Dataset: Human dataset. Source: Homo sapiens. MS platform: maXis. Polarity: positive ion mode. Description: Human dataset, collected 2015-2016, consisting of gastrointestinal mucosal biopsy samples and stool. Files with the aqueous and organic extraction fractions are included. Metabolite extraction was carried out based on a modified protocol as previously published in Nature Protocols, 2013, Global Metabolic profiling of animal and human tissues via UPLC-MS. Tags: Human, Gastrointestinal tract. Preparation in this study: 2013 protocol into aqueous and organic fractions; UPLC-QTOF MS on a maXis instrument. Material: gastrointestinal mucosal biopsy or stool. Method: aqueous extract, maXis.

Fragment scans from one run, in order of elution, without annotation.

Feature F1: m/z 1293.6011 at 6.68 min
> m=120.0811 h=93
> m=129.1015 h=100
> m=136.0741 h=56
> m=169.0957 h=48
> m=226.1141 h=53
> m=284.1240 h=42
> m=654.8400 h=42
> m=678.0955 h=45
> m=684.6155 h=47
> m=685.0965 h=53

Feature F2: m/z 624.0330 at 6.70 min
> m=393.9702 h=4
> m=455.9859 h=3
> m=475.9917 h=3
> m=477.9878 h=5
> m=540.0045 h=13
> m=558.0138 h=4
> m=622.0278 h=100
> m=624.0302 h=2

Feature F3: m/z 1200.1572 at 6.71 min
> m=120.0797 h=57
> m=129.1021 h=100
> m=136.0760 h=41
> m=189.1190 h=36
> m=201.1259 h=35
> m=656.5930 h=55
> m=684.6057 h=34
> m=684.8557 h=36
> m=730.6260 h=34
> m=875.1019 h=33

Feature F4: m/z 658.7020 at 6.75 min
> m=110.0709 h=87
> m=120.0797 h=100
> m=129.1022 h=99
> m=136.0771 h=40
> m=169.0953 h=36
> m=185.1655 h=39
> m=186.1255 h=30
> m=209.1018 h=48
> m=212.1031 h=27
> m=235.1178 h=36

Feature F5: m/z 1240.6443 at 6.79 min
> m=120.0793 h=63
> m=129.1003 h=100
> m=132.0977 h=40
> m=136.0759 h=81
> m=240.0965 h=43
> m=563.2849 h=47
> m=624.8091 h=48
> m=631.8314 h=56
> m=684.8680 h=63
> m=912.7884 h=43

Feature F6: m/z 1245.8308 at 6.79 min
> m=110.0696 h=44
> m=120.0796 h=100
> m=129.1019 h=67
> m=136.0754 h=61
> m=231.0923 h=37
> m=266.1583 h=38
> m=284.1223 h=81
> m=656.3400 h=38
> m=656.8520 h=41
> m=657.3393 h=43

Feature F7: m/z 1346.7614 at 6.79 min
> m=120.0788 h=100
> m=129.1030 h=97
> m=132.1051 h=45
> m=136.0737 h=70
> m=226.1171 h=39
> m=226.1484 h=47
> m=284.1248 h=59
> m=677.8575 h=52
> m=684.6100 h=40
> m=713.3840 h=53

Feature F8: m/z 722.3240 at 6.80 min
> m=110.0707 h=100
> m=120.0804 h=53
> m=129.1018 h=88
> m=136.0751 h=34
> m=159.0873 h=22
> m=185.1637 h=22
> m=209.1029 h=33
> m=213.1601 h=21
> m=237.1313 h=21
> m=553.3012 h=22

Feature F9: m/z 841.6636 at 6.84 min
> m=110.0710 h=100
> m=120.0811 h=88
> m=129.1016 h=70
> m=157.1314 h=25
> m=185.1647 h=43
> m=209.1027 h=35
> m=212.1029 h=33
> m=213.1578 h=29
> m=284.1320 h=24
> m=654.3524 h=30

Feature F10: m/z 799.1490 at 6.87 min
> m=110.0708 h=100
> m=120.0805 h=79
> m=129.1009 h=54
> m=136.0758 h=53
> m=141.0995 h=40
> m=169.0958 h=36
> m=183.1104 h=26
> m=185.1649 h=55
> m=209.1032 h=51
> m=213.1591 h=29

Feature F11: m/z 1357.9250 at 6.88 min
> m=120.0794 h=60
> m=129.1022 h=100
> m=136.0749 h=32
> m=189.1235 h=61
> m=191.1155 h=31
> m=231.0945 h=33
> m=284.1238 h=36
> m=649.5818 h=32
> m=656.7999 h=23
> m=684.6166 h=23

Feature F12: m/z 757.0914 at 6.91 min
> m=110.0710 h=92
> m=120.0803 h=79
> m=129.1017 h=100
> m=136.0767 h=50
> m=159.0889 h=27
> m=166.0611 h=24
> m=185.1640 h=61
> m=209.1022 h=51
> m=213.0845 h=29
> m=237.1335 h=26

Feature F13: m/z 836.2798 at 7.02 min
> m=110.0704 h=100
> m=120.0800 h=58
> m=129.1022 h=82
> m=130.0676 h=33
> m=136.0749 h=61
> m=159.0911 h=59
> m=166.0597 h=37
> m=181.0982 h=38
> m=185.1659 h=32
> m=209.1018 h=41

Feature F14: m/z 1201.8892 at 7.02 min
> m=120.0809 h=66
> m=129.1010 h=48
> m=136.0740 h=60
> m=218.1546 h=55
> m=226.0795 h=47
> m=235.1102 h=42
> m=244.0895 h=100
> m=246.1091 h=51
> m=340.1559 h=42
> m=357.1395 h=52

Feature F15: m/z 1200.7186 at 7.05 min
> m=120.0802 h=61
> m=129.1017 h=51
> m=136.0737 h=55
> m=229.0809 h=44
> m=235.1082 h=32
> m=244.0917 h=100
> m=246.1061 h=34
> m=340.1476 h=36
> m=357.1423 h=94
> m=471.2099 h=32

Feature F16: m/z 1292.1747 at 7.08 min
> m=129.1009 h=34
> m=201.0914 h=31
> m=215.1355 h=30
> m=229.0802 h=58
> m=240.0973 h=36
> m=243.1485 h=30
> m=244.0930 h=100
> m=284.1210 h=67
> m=470.2189 h=38
> m=571.2592 h=32

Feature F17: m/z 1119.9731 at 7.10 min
> m=120.0793 h=79
> m=129.1025 h=32
> m=229.0825 h=57
> m=244.0948 h=100
> m=246.1094 h=36
> m=319.1962 h=38
> m=357.1372 h=99
> m=357.1754 h=37
> m=470.2164 h=32
> m=709.3352 h=32

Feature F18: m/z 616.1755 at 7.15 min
> m=498.1478 h=4
> m=499.1514 h=2
> m=543.1427 h=1
> m=555.1653 h=3
> m=556.1688 h=2
> m=557.1622 h=39
> m=558.1664 h=16
> m=559.1665 h=3
> m=614.1790 h=6
> m=616.1753 h=100

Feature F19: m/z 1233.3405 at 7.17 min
> m=120.0819 h=20
> m=564.2812 h=14
> m=571.1788 h=41
> m=572.1876 h=21
> m=615.1683 h=100
> m=616.1669 h=70
> m=617.1660 h=19
> m=618.1738 h=16
> m=1231.3492 h=45
> m=1233.3518 h=37

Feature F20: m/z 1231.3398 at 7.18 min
> m=120.0809 h=13
> m=130.0516 h=9
> m=498.1508 h=9
> m=571.1769 h=21
> m=572.1832 h=11
> m=614.1740 h=10
> m=615.1677 h=100
> m=616.1721 h=78
> m=617.1810 h=12
> m=1231.3339 h=47

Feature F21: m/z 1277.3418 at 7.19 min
> m=132.1023 h=14
> m=571.1771 h=21
> m=572.1807 h=21
> m=615.1663 h=100
> m=616.1705 h=91
> m=617.1741 h=33
> m=1231.3466 h=50
> m=1232.3473 h=50
> m=1233.3428 h=24
> m=1265.3359 h=14

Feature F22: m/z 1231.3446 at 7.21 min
> m=498.1541 h=12
> m=555.1535 h=10
> m=571.1786 h=26
> m=572.1810 h=12
> m=613.1703 h=10
> m=615.1693 h=100
> m=616.1697 h=39
> m=617.1738 h=22
> m=1229.3350 h=12
> m=1231.3506 h=33

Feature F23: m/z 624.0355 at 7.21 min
> m=331.9532 h=2
> m=393.9721 h=4
> m=415.9712 h=3
> m=455.9883 h=3
> m=475.9909 h=3
> m=477.9876 h=5
> m=540.0062 h=15
> m=558.0148 h=5
> m=622.0297 h=100
> m=624.0283 h=4

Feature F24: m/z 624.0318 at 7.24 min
> m=393.9702 h=2
> m=413.9748 h=2
> m=455.9860 h=3
> m=475.9937 h=3
> m=477.9880 h=5
> m=540.0052 h=15
> m=558.0161 h=5
> m=622.0286 h=100
> m=624.0331 h=3

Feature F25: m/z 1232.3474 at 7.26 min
> m=120.0800 h=19
> m=129.1020 h=15
> m=136.0767 h=16
> m=571.1782 h=18
> m=572.1884 h=24
> m=615.1660 h=100
> m=616.1741 h=52
> m=617.1705 h=27
> m=656.3717 h=16
> m=1232.3544 h=32

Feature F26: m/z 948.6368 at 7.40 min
> m=129.1015 h=100
> m=136.0745 h=34
> m=141.1033 h=45
> m=185.1635 h=28
> m=186.0802 h=29
> m=286.1753 h=26
> m=616.1690 h=25
> m=622.0065 h=31
> m=667.3550 h=28
> m=735.0198 h=26

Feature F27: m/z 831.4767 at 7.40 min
> m=102.0510 h=28
> m=110.0709 h=30
> m=120.0812 h=100
> m=129.1002 h=48
> m=136.0742 h=52
> m=159.0942 h=83
> m=171.1069 h=30
> m=185.1656 h=29
> m=251.1511 h=33
> m=625.3131 h=30

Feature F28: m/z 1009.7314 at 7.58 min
> m=120.0805 h=100
> m=129.1025 h=57
> m=136.0748 h=71
> m=183.1498 h=33
> m=204.1329 h=34
> m=244.0931 h=61
> m=314.1181 h=34
> m=315.1311 h=68
> m=326.1707 h=41
> m=794.4005 h=60

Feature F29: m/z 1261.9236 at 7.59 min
> m=204.1330 h=95
> m=314.1157 h=77
> m=315.1245 h=64
> m=326.1699 h=100
> m=454.2303 h=72
> m=741.3251 h=69
> m=794.4049 h=52
> m=907.4907 h=59
> m=1020.5620 h=93
> m=1091.6079 h=56

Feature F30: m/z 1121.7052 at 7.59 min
> m=120.0816 h=100
> m=183.1491 h=47
> m=284.1971 h=50
> m=326.1692 h=99
> m=428.2170 h=50
> m=454.2277 h=48
> m=525.2647 h=54
> m=631.3366 h=49
> m=907.4771 h=74
> m=1091.6012 h=53
